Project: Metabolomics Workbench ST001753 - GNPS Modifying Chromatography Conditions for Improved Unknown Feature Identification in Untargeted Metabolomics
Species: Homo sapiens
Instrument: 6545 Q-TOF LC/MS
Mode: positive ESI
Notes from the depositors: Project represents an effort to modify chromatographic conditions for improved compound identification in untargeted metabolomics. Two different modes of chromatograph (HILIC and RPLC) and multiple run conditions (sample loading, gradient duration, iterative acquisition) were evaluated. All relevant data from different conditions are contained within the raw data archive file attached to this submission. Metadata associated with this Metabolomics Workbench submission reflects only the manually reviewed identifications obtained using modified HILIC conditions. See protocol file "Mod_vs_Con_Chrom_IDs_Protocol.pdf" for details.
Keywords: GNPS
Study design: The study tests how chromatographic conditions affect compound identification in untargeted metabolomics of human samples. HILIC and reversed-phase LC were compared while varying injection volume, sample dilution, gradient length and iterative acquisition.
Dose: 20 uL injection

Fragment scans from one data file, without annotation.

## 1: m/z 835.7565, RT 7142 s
835.7574 -> 1000
46.0657 -> 89
524.4723 -> 81
129.1121 -> 58
547.4639 -> 46
184.0739 -> 45
45.0440 -> 44
285.2938 -> 41
621.7531 -> 39
493.4220 -> 33
578.5069 -> 31
535.2678 -> 27
523.6005 -> 24
524.2166 -> 24

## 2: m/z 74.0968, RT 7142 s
46.0653 -> 1000
74.0965 -> 259
44.0501 -> 254
45.0576 -> 30
42.0336 -> 24
41.0381 -> 17
46.0912 -> 17
42.0224 -> 17
43.0180 -> 11

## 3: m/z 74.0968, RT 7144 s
46.0656 -> 1000
44.0499 -> 204
74.0966 -> 152
45.0579 -> 29

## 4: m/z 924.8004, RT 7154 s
46.0656 -> 1000
924.7960 -> 104
121.0502 -> 53
47.0690 -> 12

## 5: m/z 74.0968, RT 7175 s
46.0655 -> 1000
44.0498 -> 307
74.0966 -> 266
45.0577 -> 70
42.0350 -> 24

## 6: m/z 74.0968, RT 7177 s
46.0655 -> 1000
44.0500 -> 254
74.0963 -> 144
45.0577 -> 37
57.9365 -> 15
56.9345 -> 14

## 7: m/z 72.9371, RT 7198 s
72.9368 -> 1000
55.9345 -> 989
45.0343 -> 136
44.0118 -> 100
70.0655 -> 29
45.2294 -> 16

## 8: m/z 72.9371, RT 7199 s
72.9371 -> 1000
55.9344 -> 695
42.0342 -> 136
44.0497 -> 88
45.0343 -> 72
44.9962 -> 38
43.4847 -> 24
56.2600 -> 15

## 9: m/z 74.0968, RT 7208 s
46.0653 -> 1000
44.0501 -> 262
74.0965 -> 229
45.0578 -> 61

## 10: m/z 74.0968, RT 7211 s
46.0656 -> 1000
44.0501 -> 240
74.0964 -> 189
45.0578 -> 32
42.0413 -> 15
46.0900 -> 15

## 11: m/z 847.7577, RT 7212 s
576.5052 -> 1000
548.4749 -> 524
575.5026 -> 418
847.7535 -> 281
547.4700 -> 260
46.0657 -> 177
577.5091 -> 63
830.7293 -> 45
549.4816 -> 43
237.2214 -> 29
550.4921 -> 29
604.5381 -> 27
574.4913 -> 21
81.0704 -> 16

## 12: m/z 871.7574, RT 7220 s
550.4908 -> 1000
871.7546 -> 648
549.4868 -> 565
287.2353 -> 297
854.7275 -> 253
598.4911 -> 248
600.5045 -> 154
288.2408 -> 150
203.1790 -> 135
626.5207 -> 124
599.5005 -> 106
269.2269 -> 104
572.4748 -> 97
313.2702 -> 89

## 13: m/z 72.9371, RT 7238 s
55.9343 -> 1000
72.9371 -> 831
45.0338 -> 222
42.0340 -> 165
41.0391 -> 83
57.0577 -> 76
43.0176 -> 41
46.0653 -> 29
44.0122 -> 25
45.0592 -> 24
47.0787 -> 22
44.0492 -> 21
63.0253 -> 19
42.9985 -> 17

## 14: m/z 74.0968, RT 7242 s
46.0655 -> 1000
44.0498 -> 368
74.0965 -> 216
45.0573 -> 63
42.0335 -> 19
56.9354 -> 14

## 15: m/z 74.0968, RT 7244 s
46.0654 -> 1000
44.0497 -> 381
74.0963 -> 212
45.0574 -> 24
43.0550 -> 19
42.0346 -> 13
42.0418 -> 11

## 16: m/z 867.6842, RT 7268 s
867.6830 -> 1000
266.8831 -> 17
709.7576 -> 8
319.2185 -> 5

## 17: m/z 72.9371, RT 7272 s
72.9363 -> 1000
55.9344 -> 828
45.0343 -> 234
43.0191 -> 116
55.0552 -> 116
42.0336 -> 112
44.0493 -> 98
41.0391 -> 74
44.9963 -> 56
44.0149 -> 35
56.2148 -> 30
70.0655 -> 27

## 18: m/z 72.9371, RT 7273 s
55.9348 -> 1000
72.9369 -> 747
43.0187 -> 166
45.0338 -> 166
56.0267 -> 46
41.0374 -> 24
44.9959 -> 22

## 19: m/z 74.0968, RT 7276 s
46.0654 -> 1000
44.0498 -> 248
74.0964 -> 210
45.0580 -> 23

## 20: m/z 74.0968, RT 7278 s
46.0656 -> 1000
44.0499 -> 239
74.0962 -> 201
45.0578 -> 97
42.0408 -> 10
42.0326 -> 10

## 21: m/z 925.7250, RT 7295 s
925.7231 -> 1000
46.0656 -> 227
669.4787 -> 9
47.0692 -> 9
597.4750 -> 9
96.0443 -> 9
575.4949 -> 7
646.4927 -> 7
57.0698 -> 7
864.1142 -> 6
351.2295 -> 6
647.4926 -> 6
907.8627 -> 6
72.0876 -> 5

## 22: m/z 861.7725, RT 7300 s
861.7720 -> 1000
46.0658 -> 76
575.4965 -> 50
601.5213 -> 36
177.1627 -> 30
549.4865 -> 29
579.5845 -> 28
241.1911 -> 28
123.1165 -> 25
333.2373 -> 24
109.1000 -> 24
141.0571 -> 20
565.4236 -> 19
563.4625 -> 16

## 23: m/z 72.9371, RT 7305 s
55.9343 -> 1000
72.9367 -> 807
45.0338 -> 562
41.0396 -> 179
43.0191 -> 104
44.0125 -> 70
45.2368 -> 26

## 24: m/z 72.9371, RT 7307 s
72.9372 -> 1000
55.9345 -> 701
44.0497 -> 282
45.0340 -> 117
56.9345 -> 86
43.0285 -> 72
43.0173 -> 65
57.0580 -> 48
44.9979 -> 30
44.0147 -> 30
58.0425 -> 26
44.0717 -> 11

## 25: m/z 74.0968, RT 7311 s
46.0655 -> 1000
44.0497 -> 379
74.0965 -> 172
45.0576 -> 64
56.9345 -> 13
59.0721 -> 12

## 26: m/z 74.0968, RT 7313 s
46.0653 -> 1000
44.0499 -> 302
74.0961 -> 171
45.0573 -> 42
57.9350 -> 11

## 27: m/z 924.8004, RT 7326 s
46.0655 -> 1000
924.7940 -> 109
47.0672 -> 12
95.0612 -> 10

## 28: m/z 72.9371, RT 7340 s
55.9348 -> 1000
72.9368 -> 685
45.0337 -> 223
71.0702 -> 84
42.0349 -> 56
44.0487 -> 52
41.0389 -> 51
41.0608 -> 45
44.0135 -> 34
43.0190 -> 15

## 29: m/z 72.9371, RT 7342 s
72.9370 -> 1000
55.9348 -> 676
45.0339 -> 240
53.0377 -> 91
44.0494 -> 91
45.0542 -> 61
44.0140 -> 51
56.9343 -> 45
44.9979 -> 43

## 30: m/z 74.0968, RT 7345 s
46.0656 -> 1000
44.0498 -> 328
74.0962 -> 165
45.0574 -> 43

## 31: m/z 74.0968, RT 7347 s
46.0655 -> 1000
44.0498 -> 335
74.0965 -> 225
45.0580 -> 52

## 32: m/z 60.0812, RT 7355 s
44.0499 -> 1000
60.0814 -> 243
45.0580 -> 238
45.0475 -> 34
43.0184 -> 17

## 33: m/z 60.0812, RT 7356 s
44.0500 -> 1000
60.0811 -> 332
45.0574 -> 297
43.0188 -> 34
43.0294 -> 32

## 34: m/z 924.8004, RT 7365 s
46.0654 -> 1000
924.7979 -> 101

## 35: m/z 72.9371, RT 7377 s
72.9364 -> 1000
55.9342 -> 491
44.9971 -> 114
45.0341 -> 100
56.0500 -> 80
46.0656 -> 77
55.0542 -> 76
42.0357 -> 74
44.0494 -> 71
57.9337 -> 32
45.0534 -> 31
56.9340 -> 19

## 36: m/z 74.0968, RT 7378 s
46.0652 -> 1000
44.0499 -> 335
74.0962 -> 180
45.0572 -> 38
42.0349 -> 13
59.0720 -> 12

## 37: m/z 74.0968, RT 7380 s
46.0655 -> 1000
44.0498 -> 365
74.0959 -> 162
45.0575 -> 70
42.0340 -> 10

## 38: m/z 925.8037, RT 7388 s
46.0655 -> 1000
925.7998 -> 103
47.0697 -> 30
493.3842 -> 12
47.0609 -> 10

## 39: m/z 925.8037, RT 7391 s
46.0656 -> 1000
925.8016 -> 117
47.0686 -> 58
120.0695 -> 13
907.8649 -> 12

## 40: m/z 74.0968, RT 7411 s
46.0654 -> 1000
44.0498 -> 410
74.0963 -> 258
45.0571 -> 52
42.0339 -> 39

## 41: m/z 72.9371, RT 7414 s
72.9369 -> 1000
55.9344 -> 901
45.0337 -> 334
43.0174 -> 81
56.0497 -> 49
56.0610 -> 24
45.0910 -> 17

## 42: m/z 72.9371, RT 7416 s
72.9369 -> 1000
55.9347 -> 664
45.0343 -> 196
44.0150 -> 91
43.0008 -> 33
57.0443 -> 16
46.0635 -> 9

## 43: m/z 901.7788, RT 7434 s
46.0655 -> 1000
47.0691 -> 30
597.4827 -> 13
645.4854 -> 12

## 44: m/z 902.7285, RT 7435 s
902.7277 -> 1000
46.0655 -> 508
47.0698 -> 30
74.0965 -> 23

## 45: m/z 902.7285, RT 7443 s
902.7275 -> 1000
46.0656 -> 669
47.0685 -> 62
74.0967 -> 43
622.4894 -> 9

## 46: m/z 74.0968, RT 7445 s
46.0656 -> 1000
44.0500 -> 284
74.0970 -> 225
45.0572 -> 34

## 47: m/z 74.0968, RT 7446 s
46.0657 -> 1000
44.0499 -> 338
74.0966 -> 250
45.0577 -> 64
58.0641 -> 11

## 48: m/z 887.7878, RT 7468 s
887.7831 -> 1000
869.8503 -> 85
627.5316 -> 59
575.5013 -> 46
46.0650 -> 40
453.2882 -> 38
844.5269 -> 24
588.5051 -> 23
576.5072 -> 23
602.5260 -> 18
261.2061 -> 18
263.2648 -> 18
313.2693 -> 17
628.5383 -> 15

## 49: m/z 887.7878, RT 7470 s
887.7856 -> 1000
869.8492 -> 79
627.5382 -> 67
69.0445 -> 35
123.1141 -> 30
870.8494 -> 25
871.5942 -> 23
602.5250 -> 22
788.5280 -> 21
341.3010 -> 20
576.4822 -> 20
605.6006 -> 20
524.4623 -> 20
613.5901 -> 18

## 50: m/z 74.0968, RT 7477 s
46.0655 -> 1000
44.0499 -> 317
74.0969 -> 221
45.0579 -> 33
58.0651 -> 27
59.0740 -> 18
42.0348 -> 14
56.9361 -> 13

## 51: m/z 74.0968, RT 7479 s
46.0657 -> 1000
44.0500 -> 312
74.0967 -> 244
45.0576 -> 78
42.0416 -> 10

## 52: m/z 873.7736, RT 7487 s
576.5070 -> 1000
600.5068 -> 593
873.7732 -> 576
575.5034 -> 432
856.7460 -> 257
599.5027 -> 215
577.5100 -> 69
601.5116 -> 58
574.4900 -> 54
263.2367 -> 51
602.5210 -> 39
857.7476 -> 28
573.4861 -> 28
264.2395 -> 26

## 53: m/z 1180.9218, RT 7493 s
752.5562 -> 1000
1180.9194 -> 796
361.2729 -> 244
753.5596 -> 186
392.2905 -> 169
611.5364 -> 98
570.3901 -> 93
142.0258 -> 54
612.5377 -> 32
119.0856 -> 25
484.2733 -> 25
55.0546 -> 24
163.1093 -> 23
393.2917 -> 19

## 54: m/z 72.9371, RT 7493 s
55.9348 -> 1000
72.9373 -> 999
45.0334 -> 222
44.0497 -> 135
44.9965 -> 128
43.0181 -> 72
41.0400 -> 47
45.0971 -> 17
43.0418 -> 13

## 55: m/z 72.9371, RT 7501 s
72.9368 -> 1000
55.9346 -> 612
45.0343 -> 223
45.2249 -> 11
41.0375 -> 7

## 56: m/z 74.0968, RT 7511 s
46.0656 -> 1000
44.0501 -> 409
74.0968 -> 264
45.0577 -> 28
42.0333 -> 18

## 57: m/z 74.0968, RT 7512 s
46.0654 -> 1000
44.0498 -> 325
74.0963 -> 244
45.0577 -> 45
42.0346 -> 43
58.0637 -> 10

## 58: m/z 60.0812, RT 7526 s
44.0500 -> 1000
45.0576 -> 241
60.0811 -> 163

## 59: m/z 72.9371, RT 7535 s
72.9371 -> 1000
55.9348 -> 779
43.0176 -> 143
45.0340 -> 142
44.0499 -> 70
57.0346 -> 55

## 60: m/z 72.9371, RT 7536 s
55.9344 -> 1000
72.9373 -> 893
45.0340 -> 193
44.0498 -> 114
43.0189 -> 65
44.0136 -> 63
45.0461 -> 52
41.0384 -> 49
57.0526 -> 36

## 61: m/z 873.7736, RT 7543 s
576.5062 -> 1000
600.5064 -> 968
873.7722 -> 905
575.5022 -> 492
856.7447 -> 365
599.5021 -> 348
574.4902 -> 312
578.5208 -> 307
577.5144 -> 200
573.4865 -> 157
261.2213 -> 109
601.5111 -> 103
263.2371 -> 67
602.5204 -> 65

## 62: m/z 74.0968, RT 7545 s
46.0653 -> 1000
44.0499 -> 335
74.0963 -> 176
45.0576 -> 64
57.9337 -> 10

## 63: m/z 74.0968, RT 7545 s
46.0658 -> 1000
44.0500 -> 344
74.0965 -> 247
45.0578 -> 67

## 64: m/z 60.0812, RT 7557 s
44.0502 -> 1000
45.0576 -> 342
60.0809 -> 178
43.0184 -> 38

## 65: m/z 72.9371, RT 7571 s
72.9368 -> 1000
55.9345 -> 996
45.0343 -> 233
41.0387 -> 158
54.0153 -> 28
56.2670 -> 20
56.2437 -> 19

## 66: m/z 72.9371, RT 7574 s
72.9372 -> 1000
55.9344 -> 820
41.0387 -> 108
45.0340 -> 107
56.0497 -> 70
44.0138 -> 47
45.0636 -> 16
44.0492 -> 15

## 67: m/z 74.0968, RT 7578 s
46.0655 -> 1000
44.0501 -> 280
74.0965 -> 159
45.0577 -> 58
58.0657 -> 12

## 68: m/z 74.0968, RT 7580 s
46.0656 -> 1000
44.0500 -> 270
74.0962 -> 207
45.0573 -> 37
42.0337 -> 31
56.9347 -> 12
41.0936 -> 12

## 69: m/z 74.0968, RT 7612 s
46.0657 -> 1000
44.0498 -> 375
74.0966 -> 214
45.0578 -> 41
56.0490 -> 10

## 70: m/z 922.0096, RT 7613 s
922.0090 -> 1000
601.5184 -> 643
625.5177 -> 274
905.7563 -> 234
623.5014 -> 177
575.5010 -> 157
649.5170 -> 141
287.2360 -> 133
203.1791 -> 87
269.2252 -> 71
337.2727 -> 61
313.2625 -> 47
339.2880 -> 46
295.2426 -> 28

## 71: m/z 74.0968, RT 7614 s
46.0656 -> 1000
44.0500 -> 349
74.0963 -> 168
45.0579 -> 26
42.0344 -> 15

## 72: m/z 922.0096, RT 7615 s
922.0080 -> 1000
601.5176 -> 711
905.7567 -> 266
625.5175 -> 258
623.5008 -> 202
649.5173 -> 157
287.2370 -> 152
575.5030 -> 140
203.1789 -> 121
269.2249 -> 99
339.2876 -> 55
337.2730 -> 53
313.2551 -> 49
121.1008 -> 28

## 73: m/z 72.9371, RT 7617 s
55.9344 -> 1000
72.9367 -> 823
45.0348 -> 174
45.0531 -> 88
44.0491 -> 75
42.0346 -> 50
43.0374 -> 44
46.0659 -> 16
56.2878 -> 14

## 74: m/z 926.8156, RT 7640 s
46.0655 -> 1000
926.8136 -> 108
121.0502 -> 49

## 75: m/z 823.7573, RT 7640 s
550.4905 -> 1000
524.4750 -> 651
578.5212 -> 534
549.4869 -> 428
523.4708 -> 336
823.7565 -> 266
577.5173 -> 198
552.5062 -> 181
551.4984 -> 136
525.4788 -> 41
579.5253 -> 38
57.0701 -> 34
522.4612 -> 30
95.0850 -> 23

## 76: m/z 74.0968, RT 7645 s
46.0656 -> 1000
44.0502 -> 356
74.0964 -> 186
45.0577 -> 50
41.9589 -> 17

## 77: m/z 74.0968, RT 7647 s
46.0655 -> 1000
44.0499 -> 321
74.0967 -> 201
45.0574 -> 47
42.0347 -> 12

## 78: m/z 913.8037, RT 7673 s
913.8043 -> 1000
895.8622 -> 236
264.2678 -> 100
615.6200 -> 60
602.5181 -> 40
707.9446 -> 32
601.5181 -> 29
262.2473 -> 22
896.8575 -> 21
600.4935 -> 19
47.0679 -> 19
265.2772 -> 19
867.5921 -> 18
825.5081 -> 17

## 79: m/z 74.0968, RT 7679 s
46.0656 -> 1000
44.0499 -> 420
74.0962 -> 191
45.0576 -> 21
42.0335 -> 12

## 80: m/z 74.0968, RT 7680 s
46.0656 -> 1000
44.0499 -> 248
74.0963 -> 158
45.0574 -> 13
41.9579 -> 10

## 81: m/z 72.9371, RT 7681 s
55.9347 -> 1000
72.9366 -> 541
45.0339 -> 336
44.0123 -> 75
42.0330 -> 69
44.9973 -> 64
43.0179 -> 61
43.0542 -> 29
70.0645 -> 24
42.1026 -> 12

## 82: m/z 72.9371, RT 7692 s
72.9371 -> 1000
55.9347 -> 669
45.0341 -> 350
45.1114 -> 27
43.0192 -> 19
44.0507 -> 13

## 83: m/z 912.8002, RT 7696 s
912.7974 -> 1000
894.8610 -> 224
264.2673 -> 95
614.6194 -> 51
895.8618 -> 49
591.5280 -> 20
599.5006 -> 20
601.5181 -> 16
590.5014 -> 14
613.4928 -> 13
589.5020 -> 12
895.7642 -> 11
602.5182 -> 10
615.6202 -> 9

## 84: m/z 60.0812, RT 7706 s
44.0499 -> 1000
45.0574 -> 282
43.0182 -> 132
60.0815 -> 42
44.2792 -> 18
44.3798 -> 15

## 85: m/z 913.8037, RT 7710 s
913.8045 -> 1000
895.8626 -> 153
264.2652 -> 43
615.6260 -> 37
564.7681 -> 24
896.7490 -> 23
599.5132 -> 21
894.8481 -> 20
897.7619 -> 20
286.2249 -> 19
617.5092 -> 19
882.7482 -> 18
896.8494 -> 18
337.2857 -> 16

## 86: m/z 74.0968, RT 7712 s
46.0654 -> 1000
44.0501 -> 245
74.0965 -> 159
45.0574 -> 57

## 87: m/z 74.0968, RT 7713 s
46.0656 -> 1000
44.0498 -> 265
74.0961 -> 245
45.0576 -> 63
56.0511 -> 13
43.0181 -> 13

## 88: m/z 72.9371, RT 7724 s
72.9368 -> 1000
55.9344 -> 970
45.0338 -> 174
41.0384 -> 150
57.0552 -> 46
56.1658 -> 21
45.1407 -> 18

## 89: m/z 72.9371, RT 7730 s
72.9370 -> 1000
55.9345 -> 809
42.0338 -> 101
43.0180 -> 78
45.0341 -> 47
56.0487 -> 35

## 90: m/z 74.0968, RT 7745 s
46.0656 -> 1000
44.0499 -> 363
74.0966 -> 175
45.0581 -> 45
45.0330 -> 15

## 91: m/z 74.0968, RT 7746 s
46.0655 -> 1000
44.0501 -> 263
74.0964 -> 157
45.0579 -> 58
